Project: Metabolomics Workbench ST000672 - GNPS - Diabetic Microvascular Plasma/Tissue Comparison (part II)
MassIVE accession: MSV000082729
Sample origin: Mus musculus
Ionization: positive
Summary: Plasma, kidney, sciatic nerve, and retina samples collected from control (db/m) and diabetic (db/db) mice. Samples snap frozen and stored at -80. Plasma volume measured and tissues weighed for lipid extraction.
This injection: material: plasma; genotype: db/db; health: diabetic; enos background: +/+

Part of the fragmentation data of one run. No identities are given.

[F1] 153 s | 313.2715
strong (>30%): 91.0550 149.0232 313.2747
medium (5-30%): 205.0864 239.0728 296.2016 296.2694
weak (<5%): 57.0715 65.0410 95.0873 271.9406 295.1942 295.2640

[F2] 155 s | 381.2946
strong (>30%): 321.2111 381.2968
medium (5-30%): 172.9459 260.9577 289.2548 323.2340
weak (<5%): 84.0810 88.1124 127.0353 195.1277 214.9866 216.9633 280.0844 298.1833 322.2178 339.2081 363.2989 363.3286

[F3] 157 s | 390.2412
strong (>30%): 231.1188 327.2122 390.2449
medium (5-30%): 257.1306
weak (<5%): 205.1012 215.0895 216.0921 243.1190 259.1472 271.1552 373.2077

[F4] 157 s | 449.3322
strong (>30%): 59.0632 252.9545 256.0076 270.0081 389.2409
medium (5-30%): 253.9781 271.9858 348.2308 389.1638

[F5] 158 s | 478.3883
strong (>30%): 88.1134 478.3849
weak (<5%): 102.1264 183.0935 198.0557 326.9651 327.0077 335.1938 343.2340 418.2410 443.3529

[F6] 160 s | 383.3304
strong (>30%): 383.3311
medium (5-30%): 323.2280
weak (<5%): 59.0632 81.0731 88.1110 147.1225 157.1029 172.9831 218.9486 256.9630 296.1560 322.9919 323.3094 324.1888 325.2864 341.2402 365.3415 366.2080

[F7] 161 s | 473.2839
strong (>30%): 100.1149 165.0912 277.1461 293.2343 315.2239 410.2217 411.2686 413.2681 413.3160 432.2216 455.2861 456.2985
medium (5-30%): 175.0467 295.1943 336.1922 353.2853 411.2101 413.2017

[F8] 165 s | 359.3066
strong (>30%): 342.0960 359.3034
medium (5-30%): 59.0635 97.0675 110.1118 123.0356 229.1060 240.9825 256.9675 257.9617 296.3003 341.2993 342.3153
weak (<5%): 272.1602

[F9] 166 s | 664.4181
strong (>30%): 184.0739
medium (5-30%): 344.3021 344.3173 346.3058 552.2318 554.2275 554.2516 554.2729
weak (<5%): 86.0970 120.0586 481.3509 552.2524 604.4462 606.4240 646.4521 662.3184

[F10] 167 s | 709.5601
strong (>30%): 353.2640 379.2811 709.5516
medium (5-30%): 649.2740 692.4349
weak (<5%): 184.0705 353.2962 527.2681 605.2994 647.2975 707.3519

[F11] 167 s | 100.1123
strong (>30%): 55.0572 83.0876 100.1146
weak (<5%): 53.0411 58.0679

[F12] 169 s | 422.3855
strong (>30%): 319.2861 405.3555 422.3834
medium (5-30%): 89.0615 143.1501 151.0961 301.2710
weak (<5%): 57.0723 85.1045 100.1131 279.1465 318.2645 327.0446 345.2857 387.3133 405.2729 405.3151 405.3894

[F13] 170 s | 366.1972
strong (>30%): 88.1140 279.0968
medium (5-30%): 181.0613 201.0466 201.0570 222.9168 223.1056 227.1982 279.1183
weak (<5%): 349.2847

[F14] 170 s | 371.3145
strong (>30%): 59.0648 354.3448
medium (5-30%): 83.0927 88.1155 100.1104 105.0743 119.0841 129.0555 150.1401 151.1508 152.1511 267.0016 270.1806 353.2301 353.2864 355.0921 371.3153
weak (<5%): 259.1743

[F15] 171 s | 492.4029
strong (>30%): 102.1280 307.1107 363.1721 419.2338 475.2975
medium (5-30%): 88.1137 100.1159 251.0469 251.0584 288.1264 306.1346 355.2184 390.2378 409.1946 411.0983 432.2294
weak (<5%): 457.3003 475.1737

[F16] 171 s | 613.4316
strong (>30%): 376.2587 553.2352 596.4050 613.4361
medium (5-30%): 292.2042 458.0156 479.2003 495.3206
weak (<5%): 335.2188 335.2292 477.2990 477.3205 488.0803 493.2173 493.2674 512.3600 553.3287

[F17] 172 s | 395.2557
strong (>30%): 321.2127 395.2541
weak (<5%): 59.0645 84.0839 88.1081 127.0830 151.0186 155.1116 266.1698 294.1851 296.3047 335.2057 335.2341 378.2709

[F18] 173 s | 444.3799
strong (>30%): 59.0635 315.1836 427.3143 444.3740
medium (5-30%): 88.1124 102.1313 121.0711 151.1469 233.1863 324.2229 409.3720 409.3971
weak (<5%): 57.0838 427.4062

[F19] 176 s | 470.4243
strong (>30%): 88.1121 336.1846 410.2241
medium (5-30%): 83.0843 100.1110 102.1305 284.1803 288.1701 309.1934 333.3026 350.2383 387.2077 417.3310 417.3822 435.3203 435.3280 435.3991 453.3347

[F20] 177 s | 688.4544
strong (>30%): 688.4575
medium (5-30%): 184.0731
weak (<5%): 86.0958 125.0041 133.0833 221.1416 503.3053 626.2489 671.5299

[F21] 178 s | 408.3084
strong (>30%): 221.1758 250.1760 266.1738 408.3078
medium (5-30%): 81.0195 149.0216 164.1055 178.1203 206.1501 220.1724 222.1809 248.1635 362.3052 391.2859 406.2916
weak (<5%): 94.0261 150.0876 192.1367

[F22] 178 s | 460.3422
strong (>30%): 195.1379 387.2540 443.3127 460.3419
medium (5-30%): 139.0713 149.1334 331.1890
weak (<5%): 109.1040 123.1177 151.1455 313.2720 331.1979 443.2535

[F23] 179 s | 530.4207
strong (>30%): 88.1130
medium (5-30%): 100.1066 161.0177 267.2683 323.2910 468.2238 468.2413 471.2997 471.3170
weak (<5%): 59.0653 102.1296 119.1037 184.0788 512.3837 513.3905

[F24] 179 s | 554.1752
strong (>30%): 355.0709 371.1010
medium (5-30%): 207.0318 223.0626 266.9980 281.0505 341.0202 537.1452 554.1750
weak (<5%): 73.0480 265.0148 297.0841 519.1354

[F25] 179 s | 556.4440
strong (>30%): 357.0659 371.1019 373.1010 556.4418
medium (5-30%): 207.0320 209.0242 223.0656 225.0611 267.0023 268.9946 281.0499 283.0514 355.0728 356.0669 371.2280 372.1043 496.1903 539.1473

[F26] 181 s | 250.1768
strong (>30%): 149.0687 166.1346 208.1492 208.1769
medium (5-30%): 59.0629 124.0910 162.1312 166.0573 166.0654 166.1000 167.1175 167.1576 190.1013 208.1059 209.0880 215.1189
weak (<5%): 125.1057

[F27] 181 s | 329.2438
strong (>30%): 98.9850 329.2433
medium (5-30%): 174.9938 176.9868 176.9946 250.9991 252.9962
weak (<5%): 80.9710 137.0962 139.0141 228.1994 255.1228 270.1422 312.3003

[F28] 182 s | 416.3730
strong (>30%): 88.1144 381.3161 381.3402 399.2521 399.3345
medium (5-30%): 71.0907 95.0847 97.0643 100.1123 113.0601 123.1182 133.0927 209.1839 353.3193 399.3585
weak (<5%): 85.1083 199.1584 231.0675

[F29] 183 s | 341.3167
strong (>30%): 323.2249
medium (5-30%): 59.0624 165.0730
weak (<5%): 91.0533 152.0583 165.0638 215.0246 228.0973 229.0426 323.2944 324.2911

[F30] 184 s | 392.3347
strong (>30%): 149.0221 150.0262 351.3091
medium (5-30%): 167.0319 168.0381 234.2030 252.9805 280.1605
weak (<5%): 57.0717 71.0873 113.1321 121.0249 250.2039 252.9471 254.9879 268.9855 271.9363 279.1605

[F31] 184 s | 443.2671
strong (>30%): 323.2256
medium (5-30%): 309.2087 383.2434 443.2681
weak (<5%): 322.2023 383.2946 426.3924

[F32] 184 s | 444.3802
strong (>30%): 59.0625 324.2294 444.3799
medium (5-30%): 100.1117 310.2151 323.2256 384.2486 409.4016 427.3080 427.3790
weak (<5%): 185.1178 309.2048 309.2232 383.2554 384.2826 391.3509 409.3726 427.2981

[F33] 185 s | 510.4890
strong (>30%): 104.1079 184.0735 450.2825
medium (5-30%): 88.1143 121.0645 293.2836 362.0853 390.2550 411.2230 450.3234 469.3232 492.3296 492.3437 492.3549 493.4221 508.7266 508.7560 510.4825

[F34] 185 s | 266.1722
strong (>30%): 266.1713
medium (5-30%): 123.0835 126.0885 165.0816 224.0972 224.1258 224.1721 231.1122
weak (<5%): 59.0546 84.0857 123.0521 139.0687 182.0945 183.1097 203.1163 224.1405 249.1809

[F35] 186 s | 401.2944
strong (>30%): 274.2611 292.2701 312.3060 323.2305 341.0930 383.2422
medium (5-30%): 59.0619 88.1150 89.1161 165.0807 172.9947 268.9808 272.1528 366.3012 366.3199 384.2943
weak (<5%): 135.1174 341.2642

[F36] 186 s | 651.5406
strong (>30%): 651.5397
medium (5-30%): 307.2469 367.2816 399.2988
weak (<5%): 59.0605 184.0735 261.1120 293.2322 307.1938 368.2821 369.2992 381.2733 477.3430 577.5048 591.5072 591.5362 609.5178 633.5248

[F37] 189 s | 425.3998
strong (>30%): 324.2285 367.2798
medium (5-30%): 80.9493 323.2261 343.1921 343.2048 384.2330 384.2555 384.2743 407.3842 408.4140
weak (<5%): 84.0859 239.1491 240.1503 365.2623 365.3297 369.2492 408.3196

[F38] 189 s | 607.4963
strong (>30%): 323.2244 607.4952
weak (<5%): 341.2366 487.2243

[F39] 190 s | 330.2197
strong (>30%): 91.0560 149.0233 205.0854 313.1466 313.1945
medium (5-30%): 98.9847 119.0874 239.0717 330.2158
weak (<5%): 65.0428 253.1867 254.0002 313.3167

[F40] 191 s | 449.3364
strong (>30%): 367.2808 449.3405
medium (5-30%): 59.0637 104.9939 389.2574 389.2847 389.3193
weak (<5%): 102.1285 104.9831 315.2387 348.1909 356.0694 367.3110

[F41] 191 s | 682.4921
strong (>30%): 682.4949
medium (5-30%): 324.1817 327.2893 338.2001 430.2528 664.4704
weak (<5%): 184.0812 292.1835 324.2096 337.1978 398.2351 416.2454 430.2407 608.4242 608.4528 622.3451 626.4829 664.4941

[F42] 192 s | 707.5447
strong (>30%): 327.2928 328.2947 345.2980 346.3031 362.3305 363.3315 647.4547 663.4557 689.4658 690.4546 707.5485
medium (5-30%): 184.0697 253.2558 362.2423 363.3093 423.2809
weak (<5%): 254.2568 367.2845

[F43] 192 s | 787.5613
strong (>30%): 443.2681 787.5554
medium (5-30%): 184.0722 309.2106 383.2419 653.5003 667.5135 727.5388
weak (<5%): 401.2581 503.2308 635.4717 727.4420 727.4686 727.4827

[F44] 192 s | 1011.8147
strong (>30%): 667.5179 1011.8099
medium (5-30%): 309.2110 727.5334
weak (<5%): 635.4982 653.5054 951.7293 1008.5592

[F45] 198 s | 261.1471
strong (>30%): 98.9764 99.9783
medium (5-30%): 140.0032 141.0347 141.0424 158.9992 160.0020 160.0401 180.9792 201.0278 201.0652
weak (<5%): 100.9550 159.0325

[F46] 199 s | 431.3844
strong (>30%): 431.3907
medium (5-30%): 59.0645 89.1206 121.1039 211.1695 228.2015 244.1947 349.2371 414.3440

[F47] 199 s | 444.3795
strong (>30%): 59.0633 444.3815
medium (5-30%): 324.2319 399.2575 427.3152
weak (<5%): 88.1122 121.0630 211.1923 315.1814 324.2165 325.3185 353.2419 384.2879 409.3158 409.4015 427.2997

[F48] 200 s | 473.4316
strong (>30%): 88.1126 413.2646
medium (5-30%): 301.1450 353.2304
weak (<5%): 88.0811 89.0873 89.1151 102.1247 414.2585 415.2553 438.3395

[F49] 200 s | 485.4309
strong (>30%): 100.1126 485.4321
medium (5-30%): 324.2280 365.2188 384.2560 395.2782 425.2898 425.3176 467.3803 468.3099
weak (<5%): 55.0532 59.0656 102.1298 402.2874

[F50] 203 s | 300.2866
strong (>30%): 283.1799 283.2588
medium (5-30%): 88.1152 96.9520 130.9353 133.0859 135.1162 145.1034 149.1272 165.1599 180.9775 187.9956 244.0656 247.2482 258.1139 265.1839 265.2501 265.2615

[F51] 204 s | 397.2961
strong (>30%): 397.2936
medium (5-30%): 155.0372 173.0443 256.9678 285.1613 338.9855
weak (<5%): 88.1182 216.9474

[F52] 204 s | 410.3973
strong (>30%): 88.1137 140.1072 149.0242 393.2853 395.3607 410.3954
medium (5-30%): 102.1312 108.0831 132.1390 150.0274 151.0286 167.0358 169.0369 262.9756 369.2790
weak (<5%): 71.0868 113.1309 350.2584

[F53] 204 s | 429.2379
strong (>30%): 429.2392
medium (5-30%): 88.1182 341.0155
weak (<5%): 369.0213

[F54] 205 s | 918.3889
strong (>30%): 807.3203 901.3596
medium (5-30%): 767.2925 918.3853
weak (<5%): 649.2010 689.2309 729.2721 783.2681 783.2932

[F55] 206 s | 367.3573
strong (>30%): 88.1134 280.0972 367.3605
medium (5-30%): 67.0609 123.1134 202.0518 238.1602 263.0265 279.0866 280.1685 280.1998 293.1900 307.2490 349.3015 349.3413
weak (<5%): 109.1013 266.1795 280.1820

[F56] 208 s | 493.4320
strong (>30%): 102.1282
medium (5-30%): 103.1312 364.1768
weak (<5%): 60.0837 363.1768 392.2854 420.2322 476.3010 476.3239

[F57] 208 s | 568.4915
strong (>30%): 88.1133 184.0698 508.2474 533.4445 568.4875
medium (5-30%): 178.1273 281.2473 448.2496 506.2427 551.3766 551.4164
weak (<5%): 59.0603 100.1143 102.1396 469.4419 505.4586

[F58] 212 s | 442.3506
strong (>30%): 88.1152 407.3895 425.3184 442.3563
medium (5-30%): 102.1299 169.0884 217.9228 239.2381 321.2137 323.2307 355.2304 379.3228 386.2464 389.3675 407.3182 407.3414 425.3671 425.3983

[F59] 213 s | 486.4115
strong (>30%): 88.1133 486.4124
medium (5-30%): 100.1121 383.1202 385.2363 399.2458 413.2819 426.3002 426.3151 427.3119 433.4084 441.2917 451.3452 451.3950 469.3216 469.3947 469.4226 484.7935

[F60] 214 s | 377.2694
strong (>30%): 256.9654
medium (5-30%): 98.9753 149.0243 274.9716 279.1584 317.0172 342.3083 360.3238
weak (<5%): 214.9560 268.2804 294.2232 316.9832

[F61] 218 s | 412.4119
strong (>30%): 88.1131 395.3914 412.4129
medium (5-30%): 100.1134 123.1182 125.1316 184.0723 352.3034 377.3385 394.3087 395.3142
weak (<5%): 69.0733 83.0858 97.1031 109.0996 151.1495 325.3006 354.2830

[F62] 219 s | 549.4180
strong (>30%): 317.1083 489.2537
medium (5-30%): 204.9799 377.1300 507.2466
weak (<5%): 160.9903 169.0906 335.1109 489.3512 490.2383 490.3509 534.4401 540.9058

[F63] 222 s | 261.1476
strong (>30%): 98.9768 140.0003 160.0373
medium (5-30%): 54.9853 88.1124 99.9795 139.0059 141.0087 141.0359 158.9913 159.0344 159.9872 160.0033 165.0939 200.0598 201.0212

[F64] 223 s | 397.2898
strong (>30%): 397.2933
medium (5-30%): 88.1119 155.0334 173.0390 285.1667 336.9930 337.2396 337.2660 338.9702
weak (<5%): 69.0739

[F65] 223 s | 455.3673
strong (>30%): 414.2710 455.3714
medium (5-30%): 301.1453 413.2594 414.3019
weak (<5%): 88.1110

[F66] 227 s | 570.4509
strong (>30%): 570.4517
medium (5-30%): 88.1147 428.9861 443.3408 510.2238 555.4186
weak (<5%): 180.1006 371.2342 450.2776 466.2711 499.4570 517.4720 535.1566 535.4579 535.4793 553.4293 553.4545 553.4893

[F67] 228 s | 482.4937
strong (>30%): 88.1136 283.1764 482.4902
medium (5-30%): 89.0618 100.1124 133.0862 177.1113 365.2723 447.3875 447.4137 465.3826 465.4241
weak (<5%): 83.0892 102.1277 395.2336 429.4105 441.3620 446.3994

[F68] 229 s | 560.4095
strong (>30%): 560.4137
medium (5-30%): 398.2478 500.3109 501.3190 501.3380
weak (<5%): 59.0655 88.1136 170.1311 355.2213 370.2503 380.2510 397.2525 437.2914 439.2874 448.1307 500.3538 525.4362 543.3249

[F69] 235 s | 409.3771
strong (>30%): 149.0232 150.0269 392.2912 409.3766
medium (5-30%): 167.0331 168.0362 280.1618
weak (<5%): 57.0713 71.0887 113.1304 138.1276 153.1395 279.1611 391.2824

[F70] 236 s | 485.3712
strong (>30%): 365.2735
medium (5-30%): 59.0643 383.2819 425.2971 425.3453
weak (<5%): 88.1159 172.9804 211.1330 214.9948 450.4178 467.4324 468.4598

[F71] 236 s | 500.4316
strong (>30%): 500.4305
medium (5-30%): 88.1152 102.1294 181.0907 346.9292 374.9630 465.2943 465.4246
weak (<5%): 100.1145 115.0752 157.0852 167.1751 374.9890 380.2468 465.3201 483.3015 483.4210 483.4474

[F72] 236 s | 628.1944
strong (>30%): 355.0717 371.1018 445.1199 628.1972
medium (5-30%): 73.0472 207.0311 223.0622 241.0775 266.9985 281.0510 297.0823 341.0168 429.0905 593.1565 611.1636
weak (<5%): 429.1117 446.9705 491.0226

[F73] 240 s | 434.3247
strong (>30%): 195.1383 312.9877 326.9679 434.3293
medium (5-30%): 149.1336 311.2943 314.9998 357.0478 417.1111 417.3598
weak (<5%): 109.1014 111.0775 139.0757 151.1492 167.1430 333.0034 417.0819 417.2180

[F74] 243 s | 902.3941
strong (>30%): 885.3646
medium (5-30%): 649.2102 689.2421 767.2877 807.3193 886.3672 887.3214 902.3915
weak (<5%): 729.2740 882.5416 887.7646
